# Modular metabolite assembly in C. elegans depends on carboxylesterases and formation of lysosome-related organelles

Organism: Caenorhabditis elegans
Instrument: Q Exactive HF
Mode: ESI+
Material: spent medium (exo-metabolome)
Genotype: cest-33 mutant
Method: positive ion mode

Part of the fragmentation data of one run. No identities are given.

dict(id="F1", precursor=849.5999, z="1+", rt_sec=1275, mz=[257.0784,272.1020,357.1672,425.2298,493.2924,561.3546,587.3704,613.3860,681.4484,749.5107,791.5580,817.5733,831.5891,849.5993], intensity=[8,6,6,17,20,11,8,37,20,14,8,19,45,100])

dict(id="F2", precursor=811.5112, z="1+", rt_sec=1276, mz=[257.0785,341.1360,409.1985,423.1779,425.1935,477.2612,493.2558,559.3030,603.4383,643.3604,711.4229,779.4850,793.5009,811.5109], intensity=[5,10,13,4,7,10,6,5,6,5,12,19,27,100])

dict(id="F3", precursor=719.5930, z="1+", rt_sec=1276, mz=[81.0695,90.9740,107.9621,158.9641,175.9545,226.9515,243.9418,311.9290,357.2042,359.2191,362.9265,379.9167,701.4512,719.5925], intensity=[1,26,9,9,1,31,11,1,1,1,2,1,1,100])

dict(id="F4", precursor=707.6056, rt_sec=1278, mz=[73.0469,91.0547,114.0701,225.0430,227.0397,287.0060,301.0584,357.0657,358.0668,359.0645,707.6057], intensity=[4,6,1,1,2,1,1,2,1,1,100])

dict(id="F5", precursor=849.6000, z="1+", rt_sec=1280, mz=[257.0784,357.1672,425.2297,493.2924,545.3234,561.3549,613.3862,629.4173,681.4487,723.4957,749.5110,817.5729,831.5891,849.5995], intensity=[8,6,14,15,6,8,20,8,9,5,22,9,41,100])

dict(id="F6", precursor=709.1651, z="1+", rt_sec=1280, mz=[81.0693,90.9740,91.0515,304.1558,552.3328,608.3945,709.1671], intensity=[1,1,1,1,1,1,100])

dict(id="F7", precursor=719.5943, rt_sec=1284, mz=[90.9740,107.9621,158.9641,175.9545,226.9515,243.9418,294.9391,311.9290,362.9262,379.9168,701.4521,719.5934], intensity=[42,15,14,1,48,18,1,3,3,2,1,100])

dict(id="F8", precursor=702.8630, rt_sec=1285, mz=[73.0470,90.9740,91.0547,105.0653,117.0665,131.0846,158.9641,226.9515,299.0619,355.0700,362.9263,384.3261,385.3295,402.3561], intensity=[4,78,8,9,4,5,27,100,4,6,10,6,10,6])

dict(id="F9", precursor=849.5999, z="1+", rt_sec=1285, mz=[257.0785,272.1021,425.2299,493.2927,519.3082,545.3239,561.3552,613.3865,629.4173,723.4953,749.5114,817.5746,831.5894,849.5999], intensity=[6,5,13,8,4,20,5,8,5,4,12,4,34,100])

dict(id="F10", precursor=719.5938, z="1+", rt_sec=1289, mz=[81.0694,90.9740,107.9621,158.9641,175.9543,226.9515,243.9418,294.9391,311.9292,359.2192,362.9264,379.9169,701.4534,719.5936], intensity=[1,37,12,13,1,41,15,2,2,1,2,2,1,100])

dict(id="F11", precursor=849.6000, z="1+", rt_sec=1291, mz=[218.0550,257.0784,272.1020,357.1671,425.2298,493.2926,519.3080,545.3237,561.3544,627.4018,749.5110,779.5580,831.5892,849.5994], intensity=[3,7,4,4,14,5,7,32,3,3,6,3,32,100])

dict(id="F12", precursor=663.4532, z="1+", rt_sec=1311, mz=[57.0703,100.1077,147.1169,250.2531,251.0469,251.2565,327.0783,381.3840,383.1409,439.2036,495.2661,551.3287,607.3912,645.6299], intensity=[38,6,5,8,10,5,94,4,36,19,100,79,21,3])

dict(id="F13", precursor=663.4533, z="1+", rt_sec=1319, mz=[57.0702,91.0516,147.1169,250.2529,251.0467,251.2562,327.0781,383.1406,439.2033,495.2657,527.3011,551.3283,607.3907,663.4545], intensity=[36,4,5,9,10,6,92,35,20,100,16,76,21,3])

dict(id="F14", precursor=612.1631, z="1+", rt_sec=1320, mz=[73.0469,91.0547,114.0701,167.0555,223.0636,225.0429,227.0222,266.9991,281.0511,283.0304,285.0096,297.0826,299.0618,355.0699], intensity=[21,28,7,4,50,68,6,5,12,19,22,8,100,67])

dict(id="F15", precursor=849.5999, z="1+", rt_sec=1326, mz=[257.0784,272.1020,339.1568,357.1674,437.2300,451.2457,461.2299,463.2458,477.2614,559.3395,666.4576,817.5737,831.5894,849.5991], intensity=[4,4,3,9,4,18,3,3,100,9,3,8,36,53])

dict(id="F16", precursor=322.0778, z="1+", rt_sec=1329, mz=[73.0469,91.0547,114.0700,265.0198,266.9990,281.0511,283.0303,299.0617,322.0776], intensity=[5,7,2,3,17,12,31,100,6])

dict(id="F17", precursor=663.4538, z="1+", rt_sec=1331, mz=[57.0703,81.0693,91.0516,147.1169,250.2530,251.0469,251.2563,327.0782,383.1408,439.2034,495.2660,527.3015,551.3286,607.3910], intensity=[32,2,3,5,10,10,7,93,33,20,100,16,80,23])

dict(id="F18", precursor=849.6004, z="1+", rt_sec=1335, mz=[218.0550,257.0785,272.1018,357.1674,391.2245,407.2193,422.2426,451.2456,477.2612,559.3392,666.4571,817.5736,831.5892,849.5992], intensity=[5,5,5,6,4,4,3,11,41,7,4,20,37,100])

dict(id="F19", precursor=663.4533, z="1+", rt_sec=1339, mz=[57.0703,91.0516,147.1169,238.2529,250.2530,251.0469,251.2563,327.0782,383.1408,439.2034,495.2660,527.3015,551.3286,607.3912], intensity=[34,3,4,2,10,8,6,88,33,21,100,15,76,23])

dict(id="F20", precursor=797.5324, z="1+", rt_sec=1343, mz=[257.0785,409.1987,425.2296,451.2455,477.2612,545.3237,559.3387,577.3498,613.3861,671.4277,697.4437,765.5059,779.5215,797.5316], intensity=[7,41,7,6,40,17,6,6,10,8,21,14,47,100])

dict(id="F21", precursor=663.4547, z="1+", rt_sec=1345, mz=[57.0703,82.0646,91.0516,147.1169,250.2530,251.0468,251.2562,327.0782,383.1407,439.2034,495.2658,527.3015,551.3284,607.3909], intensity=[33,3,2,4,12,10,7,90,36,21,100,5,79,21])

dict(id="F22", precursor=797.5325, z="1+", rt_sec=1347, mz=[257.0784,383.1829,409.1988,477.2615,491.2770,509.2879,545.3243,577.3501,629.3812,697.4437,739.4904,765.5063,779.5219,797.5321], intensity=[7,4,37,12,6,5,4,5,12,12,4,14,39,100])

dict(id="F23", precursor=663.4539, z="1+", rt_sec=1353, mz=[57.0702,91.0516,147.1168,251.0467,327.0781,383.1406,439.2032,495.2657,551.3283,607.3907,663.4534], intensity=[36,3,5,10,92,35,20,100,73,22,2])

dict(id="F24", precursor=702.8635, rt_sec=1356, mz=[87.0422,90.9740,158.9642,226.9515,294.9391,362.9264], intensity=[3,73,24,100,4,10])

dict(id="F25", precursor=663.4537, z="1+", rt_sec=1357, mz=[57.0702,91.0516,147.1169,251.0468,327.0782,383.1407,439.2034,495.2659,551.3284,607.3909], intensity=[38,3,5,9,100,40,19,81,62,17])

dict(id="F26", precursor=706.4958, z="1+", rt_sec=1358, mz=[57.0703,91.0516,147.1169,251.0468,307.1095,327.0781,383.1407,439.2033,495.2658,551.3283,607.3909,663.4532], intensity=[34,3,5,7,3,88,69,32,60,100,68,18])

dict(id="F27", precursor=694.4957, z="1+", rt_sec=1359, mz=[57.0703,91.0516,147.1168,251.0468,307.1092,327.0781,383.1407,439.2034,495.2658,551.3284,607.3909,663.4534], intensity=[40,2,5,9,3,100,77,38,54,98,80,25])

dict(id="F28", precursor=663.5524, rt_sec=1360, mz=[57.0703,91.0516,147.1169,251.0469,327.0782,383.1408,439.2035,495.2660,551.3286,607.3910,663.5535], intensity=[39,3,5,10,100,36,21,94,72,19,6])

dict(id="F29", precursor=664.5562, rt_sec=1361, mz=[57.0703,251.0469,327.0782,328.0816,383.1407,384.1441,439.2035,440.2068,495.2659,496.2693,551.3284,552.3318,608.3944,664.5565], intensity=[47,10,73,58,25,28,12,18,41,100,21,91,27,12])

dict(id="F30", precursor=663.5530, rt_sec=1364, mz=[57.0702,91.0516,147.1169,251.0468,327.0782,383.1407,439.2034,495.2659,551.3284,607.3909,663.5531], intensity=[32,3,4,9,85,34,20,100,74,21,35])

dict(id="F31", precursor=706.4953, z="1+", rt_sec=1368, mz=[57.0702,147.1168,251.0467,307.1088,327.0781,383.1406,439.2032,495.2657,551.3282,607.3907,663.4531], intensity=[28,3,7,2,79,55,27,51,100,69,16])

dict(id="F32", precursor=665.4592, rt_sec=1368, mz=[57.0702,327.0781,328.0815,329.0842,384.1440,385.1470,440.2066,441.2097,495.2658,496.2693,497.2723,552.3317,553.3348,609.3976], intensity=[55,52,79,37,36,18,19,16,14,75,100,41,94,33])

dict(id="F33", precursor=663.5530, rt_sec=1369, mz=[57.0702,91.0516,147.1168,251.0467,327.0781,383.1407,439.2034,495.2658,551.3284,603.5320,607.3908,663.5531], intensity=[33,2,4,9,83,31,19,99,73,5,20,100])

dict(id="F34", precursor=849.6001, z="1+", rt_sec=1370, mz=[218.0549,231.1357,257.0784,272.1018,369.1674,383.1829,395.1832,409.1986,491.2768,666.4570,817.5739,831.5892,849.5991], intensity=[2,3,2,2,3,14,4,100,10,2,2,26,46])

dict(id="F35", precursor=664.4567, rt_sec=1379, mz=[57.0702,251.0467,327.0781,328.0814,383.1405,384.1440,439.2033,440.2066,495.2657,496.2691,551.3282,552.3315,604.5355,608.3939], intensity=[40,10,71,51,22,25,11,19,40,100,20,86,8,26])

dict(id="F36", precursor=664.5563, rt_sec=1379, mz=[57.0702,251.0468,327.0781,328.0814,383.1405,384.1440,439.2035,440.2065,495.2657,496.2691,551.3282,552.3315,608.3940,664.5563], intensity=[29,6,45,29,12,14,7,10,22,61,13,50,15,100])

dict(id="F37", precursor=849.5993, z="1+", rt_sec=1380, mz=[81.0693,86.0951,146.9818,218.0548,257.0782,272.1018,383.1828,395.1829,409.1985,491.2764,666.4568,817.5718,831.5890,849.5987], intensity=[2,3,3,2,3,2,11,3,63,7,6,2,23,100])

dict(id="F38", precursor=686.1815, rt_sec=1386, mz=[73.0469,91.0547,114.0700,223.0636,225.0428,227.0221,266.9990,281.0512,283.0304,285.0096,299.0617,355.0699,359.0284,429.0887], intensity=[30,54,19,49,80,10,8,10,27,34,99,100,11,16])

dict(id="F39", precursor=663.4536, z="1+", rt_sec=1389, mz=[57.0702,91.0516,147.1168,250.2529,251.0467,251.2562,327.0781,383.1406,439.2032,495.2657,551.3282,603.5317,607.3907,663.4549], intensity=[40,2,5,8,10,5,95,39,23,100,80,3,23,3])

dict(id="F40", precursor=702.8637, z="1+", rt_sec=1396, mz=[90.9740,158.9641,226.9515,294.9389,362.9263], intensity=[72,24,100,4,10])

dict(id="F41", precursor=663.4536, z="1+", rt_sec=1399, mz=[57.0702,71.9822,91.0516,147.1169,238.2531,250.2529,251.0468,251.2562,327.0781,383.1406,439.2033,495.2658,551.3283,607.3908], intensity=[33,2,3,4,2,9,9,6,84,32,21,100,73,20])

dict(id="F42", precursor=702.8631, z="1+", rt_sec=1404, mz=[90.9740,158.9642,226.9515,294.9390,362.9264], intensity=[72,26,100,4,10])

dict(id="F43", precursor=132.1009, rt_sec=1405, mz=[60.0811,73.0285,132.1010], intensity=[27,100,32])

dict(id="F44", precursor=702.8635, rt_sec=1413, mz=[90.9740,158.9641,226.9514,294.9390,362.9262,659.5218], intensity=[67,23,100,4,9,3])

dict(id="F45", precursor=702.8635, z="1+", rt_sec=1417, mz=[90.9740,158.9641,226.9515,294.9390,362.9264,659.5217], intensity=[71,25,100,4,11,2])

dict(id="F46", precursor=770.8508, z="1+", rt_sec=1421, mz=[90.9740,158.9641,226.9515,250.2530,251.2562,294.9390,362.9263,430.9137], intensity=[75,30,100,8,6,6,20,3])

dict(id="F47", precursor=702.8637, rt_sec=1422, mz=[90.9740,158.9641,226.9515,294.9391,362.9264], intensity=[73,24,100,4,9])

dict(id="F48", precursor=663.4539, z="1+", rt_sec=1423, mz=[57.0703,71.9822,91.0516,147.1169,207.9571,250.2530,251.0468,251.2563,327.0782,383.1408,439.2035,495.2660,551.3285,607.3910], intensity=[33,4,3,4,3,12,8,7,87,30,20,100,75,23])

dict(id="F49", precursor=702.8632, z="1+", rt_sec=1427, mz=[90.9740,158.9641,226.9514,294.9390,362.9263], intensity=[76,27,100,4,10])

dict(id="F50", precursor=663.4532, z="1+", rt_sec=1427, mz=[57.0702,71.9822,147.1169,207.9570,250.2528,251.0468,251.2563,327.0781,383.1407,439.2034,495.2658,551.3283,607.3908,663.4548], intensity=[37,4,5,3,10,9,7,92,34,20,100,80,27,4])

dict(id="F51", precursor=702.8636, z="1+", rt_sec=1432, mz=[90.9740,158.9642,226.9515,294.9391,362.9264], intensity=[74,25,100,4,9])

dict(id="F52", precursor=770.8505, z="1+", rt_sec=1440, mz=[90.9740,158.9642,226.9516,250.2531,251.2563,294.9391,362.9265,430.9141], intensity=[78,30,100,5,4,6,19,3])

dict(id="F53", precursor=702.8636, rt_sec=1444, mz=[90.9740,158.9642,226.9516,294.9391,362.9265,635.5220], intensity=[71,24,100,3,9,10])

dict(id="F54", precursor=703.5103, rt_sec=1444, mz=[90.9740,158.9642,226.9515,227.9550,635.5220], intensity=[24,4,13,4,100])

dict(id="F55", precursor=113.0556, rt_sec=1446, mz=[55.0183,55.0547,58.0655,67.0545,71.0493,81.0442,83.0486,85.0636,95.0457,113.0557], intensity=[4,13,5,10,3,2,100,4,9,7])

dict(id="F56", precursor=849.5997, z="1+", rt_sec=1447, mz=[81.0693,86.0952,146.9818,257.0784,301.1047,315.1203,327.1202,341.1360,423.2142,666.4573,817.5726,831.5893,849.5991], intensity=[2,3,4,2,2,8,5,100,18,8,2,31,92])

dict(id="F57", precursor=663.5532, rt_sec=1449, mz=[57.0702,71.9822,147.1169,250.2530,251.0467,251.2563,327.0781,383.1407,439.2033,495.2658,551.3284,603.5320,607.3908,663.5530], intensity=[13,1,1,4,3,3,31,12,7,39,29,3,8,100])

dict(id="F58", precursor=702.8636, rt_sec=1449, mz=[90.9740,158.9641,226.9514,294.9390,362.9263,635.5217], intensity=[78,24,100,4,9,31])

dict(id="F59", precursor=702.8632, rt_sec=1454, mz=[90.9740,158.9641,226.9515,294.9390,362.9263,635.5218], intensity=[73,25,100,4,9,8])

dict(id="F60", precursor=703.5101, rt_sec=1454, mz=[90.9740,158.9641,226.9514,227.9548,447.3076,635.5217], intensity=[32,6,24,6,2,100])

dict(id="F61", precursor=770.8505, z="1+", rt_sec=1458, mz=[90.9740,158.9642,226.9516,250.2530,251.2563,294.9391,362.9265,430.9141], intensity=[74,29,100,4,3,6,19,3])

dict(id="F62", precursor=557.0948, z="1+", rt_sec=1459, mz=[62.9820,73.0285,80.9473,87.0422,90.9740,123.0390,148.9822,158.9641,216.9228,217.0812,222.0264,226.9515,284.9570,557.0945], intensity=[7,6,16,6,27,7,14,10,21,9,8,18,6,100])

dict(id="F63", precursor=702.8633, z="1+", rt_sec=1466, mz=[90.9740,158.9641,226.9515,294.9389,362.9263], intensity=[77,24,100,4,9])

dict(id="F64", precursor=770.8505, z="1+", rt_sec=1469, mz=[90.9740,158.9641,226.9514,250.2529,251.2563,294.9390,362.9262,430.9136], intensity=[80,32,100,4,3,6,20,3])

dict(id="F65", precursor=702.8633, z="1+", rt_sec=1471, mz=[90.9740,158.9641,226.9514,294.9389,362.9263], intensity=[71,26,100,4,10])

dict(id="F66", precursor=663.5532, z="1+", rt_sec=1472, mz=[57.0703,91.0515,147.1167,250.2528,251.0467,251.2564,327.0781,383.1407,439.2033,495.2657,551.3284,603.5320,607.3907,663.5530], intensity=[5,1,1,2,1,1,14,6,3,15,10,3,4,100])

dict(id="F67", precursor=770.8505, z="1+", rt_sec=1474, mz=[90.9740,158.9641,226.9515,250.2529,251.2561,294.9390,362.9264,430.9140], intensity=[80,29,100,2,2,6,20,3])

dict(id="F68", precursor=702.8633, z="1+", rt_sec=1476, mz=[90.9740,158.9642,226.9515,294.9390,362.9264], intensity=[74,25,100,4,9])

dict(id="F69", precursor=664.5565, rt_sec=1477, mz=[57.0703,120.9846,327.0782,328.0815,383.1408,384.1441,440.2067,495.2660,496.2693,551.3286,552.3318,604.5354,608.3943,664.5565], intensity=[11,3,20,14,6,7,4,10,28,5,24,3,7,100])

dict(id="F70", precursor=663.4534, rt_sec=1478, mz=[57.0703,71.9822,147.1169,250.2530,251.0468,251.2562,327.0782,383.1407,439.2035,495.2659,551.3285,603.5323,607.3909], intensity=[33,3,4,11,8,7,86,31,20,100,69,10,20])

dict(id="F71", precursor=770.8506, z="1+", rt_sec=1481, mz=[90.9741,158.9642,226.9516,250.2531,251.2563,294.9391,362.9265,430.9140], intensity=[78,32,100,3,3,5,19,3])

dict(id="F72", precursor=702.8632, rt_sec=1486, mz=[90.9740,91.0547,158.9642,226.9516,294.9391,362.9265], intensity=[76,3,28,100,4,10])

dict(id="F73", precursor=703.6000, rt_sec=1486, mz=[73.0470,90.9741,91.0548,91.9773,114.0701,158.9642,225.0431,226.9516,227.9549,299.0619,356.0700,357.0665,358.0666,703.6005], intensity=[2,16,4,2,2,5,2,18,7,1,2,2,1,100])

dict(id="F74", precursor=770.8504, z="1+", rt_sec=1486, mz=[90.9740,158.9642,226.9515,250.2530,251.2563,294.9391,362.9264,430.9141], intensity=[78,31,100,2,2,6,20,3])

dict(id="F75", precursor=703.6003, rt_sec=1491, mz=[59.0495,67.0545,90.9740,91.0547,91.9773,95.0821,158.9642,159.9675,226.9515,227.9549,362.9263,363.9302,635.5221,703.6003], intensity=[1,1,13,1,1,1,4,1,12,6,1,1,2,100])

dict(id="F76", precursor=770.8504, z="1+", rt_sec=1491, mz=[90.9740,158.9642,226.9515,294.9391,362.9264,430.9140], intensity=[77,29,100,6,18,3])

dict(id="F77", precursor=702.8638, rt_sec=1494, mz=[90.9740,158.9642,226.9516,294.9391,362.9265], intensity=[72,26,100,4,10])

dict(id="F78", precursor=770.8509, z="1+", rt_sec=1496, mz=[90.9740,158.9641,226.9515,294.9390,362.9264,430.9139], intensity=[74,29,100,6,19,3])

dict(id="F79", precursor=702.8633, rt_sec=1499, mz=[90.9740,158.9641,226.9515,294.9391,362.9264], intensity=[76,27,100,4,9])

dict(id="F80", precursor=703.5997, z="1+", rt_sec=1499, mz=[90.9740,91.9773,95.0821,158.9642,159.9676,226.9515,227.9549,362.9267,363.9297,635.5222,703.6000], intensity=[12,1,1,4,1,12,5,1,1,1,100])

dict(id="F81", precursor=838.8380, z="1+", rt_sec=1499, mz=[90.9740,158.9642,226.9516,294.9391,362.9265,430.9140], intensity=[92,44,100,11,46,15])

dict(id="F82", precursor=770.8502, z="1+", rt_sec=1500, mz=[90.9740,158.9641,226.9515,294.9391,362.9264,430.9141], intensity=[82,32,100,6,19,3])

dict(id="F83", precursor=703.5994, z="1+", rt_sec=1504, mz=[90.9740,91.9773,158.9641,159.9676,226.9514,227.9548,294.9392,325.2139,363.9300,421.3077,635.5221,703.5997], intensity=[13,1,4,1,12,4,1,1,1,1,1,100])

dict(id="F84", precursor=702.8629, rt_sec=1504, mz=[90.9740,158.9641,226.9515,294.9389,362.9262], intensity=[78,26,100,4,9])

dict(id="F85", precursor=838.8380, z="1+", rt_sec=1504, mz=[90.9740,158.9641,226.9515,294.9391,362.9264,430.9138], intensity=[91,45,100,11,46,15])

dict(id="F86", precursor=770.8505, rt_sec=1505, mz=[90.9740,158.9641,226.9514,294.9388,362.9262,430.9136], intensity=[80,32,100,6,20,3])

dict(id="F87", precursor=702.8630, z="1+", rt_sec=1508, mz=[90.9740,158.9641,226.9515,294.9390,362.9263], intensity=[71,26,100,4,10])

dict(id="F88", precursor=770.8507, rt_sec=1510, mz=[90.9740,158.9641,226.9515,294.9390,362.9264,430.9138], intensity=[78,31,100,6,19,4])

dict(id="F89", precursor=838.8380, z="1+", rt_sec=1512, mz=[90.9740,158.9642,226.9515,294.9391,362.9264,430.9140], intensity=[88,44,100,12,47,15])

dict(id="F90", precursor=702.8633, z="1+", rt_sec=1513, mz=[90.9740,158.9642,226.9516,294.9391,362.9265], intensity=[73,27,100,4,10])

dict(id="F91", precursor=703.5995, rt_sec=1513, mz=[81.0694,90.9740,91.9773,95.0821,158.9642,159.9676,226.9516,227.9549,294.9388,362.9266,363.9298,421.3073,635.5225,703.6003], intensity=[1,18,1,1,5,1,17,8,1,1,2,1,1,100])
